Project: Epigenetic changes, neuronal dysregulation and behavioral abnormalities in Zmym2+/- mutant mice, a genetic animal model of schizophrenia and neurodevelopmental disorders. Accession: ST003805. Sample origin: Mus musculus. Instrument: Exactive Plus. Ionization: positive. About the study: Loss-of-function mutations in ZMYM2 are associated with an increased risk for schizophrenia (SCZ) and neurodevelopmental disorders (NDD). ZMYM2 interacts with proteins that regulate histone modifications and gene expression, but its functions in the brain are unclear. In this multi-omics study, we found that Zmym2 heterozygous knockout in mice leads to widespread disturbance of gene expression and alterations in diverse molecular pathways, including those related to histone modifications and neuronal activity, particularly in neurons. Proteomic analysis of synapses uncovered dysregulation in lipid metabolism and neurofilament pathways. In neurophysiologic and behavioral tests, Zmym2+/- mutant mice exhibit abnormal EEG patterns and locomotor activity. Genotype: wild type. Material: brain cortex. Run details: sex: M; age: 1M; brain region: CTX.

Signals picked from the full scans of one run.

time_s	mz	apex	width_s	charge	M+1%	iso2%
325	467.279	2.2e5	3	1	34	-
325	329.247	2.2e5	3	-	-	-
325	367.194	1.3e5	3	-	-	-
325	397.331	7.1e5	4	1	32	-
325	419.314	3.8e5	6	1	34	-
325	364.342	3.6e5	3	-	-	-
325	379.321	3.4e5	4	1	28	-
325	452.394	3.2e5	3	-	-	-
325	360.290	3.1e5	3	-	-	-
325	353.341	8.8e4	3	-	-	-
325	367.203	7.4e4	3	-	-	-
325	543.445	7.4e4	5	-	-	-
326	347.315	1.9e5	3	-	-	-
326	361.310	1.6e5	3	-	-	-
326	428.373	3.1e5	8	1	34	-
326	304.292	7.4e4	3	-	-	-
326	360.311	9.4e4	4	-	-	-
326	361.293	8.3e4	3	-	-	-
326	489.356	7.5e4	6	-	-	-
326	435.346	7.2e4	6	-	-	-
327	464.314	3.8e5	3	1	33	-
327	314.305	2.5e5	3	1	22	-
327	508.376	1.3e5	3	-	-	-
327	470.384	1.3e5	9	-	-	-
327	336.289	1.1e5	3	-	-	-
327	679.487	7.6e4	2	-	-	-
327	517.386	7.2e4	6	-	-	-
327	427.390	5.3e5	3	1	29	-
327	305.247	4.2e5	3	1	19	-
327	349.212	3.8e5	3	-	-	-
327	456.405	1.8e5	14	-	-	-
327	343.284	1.5e5	5	-	-	-
327	417.199	1.1e5	3	-	-	-
327	343.194	2.4e5	3	1	32	-
327	270.279	1.3e5	3	-	-	-
327	461.360	1.0e5	9	-	-	-
328	324.281	1.4e5	3	-	-	-
328	350.215	9.4e4	3	1	38	-
328	411.182	8.2e4	3	-	-	-
328	449.372	7.8e4	3	-	-	-
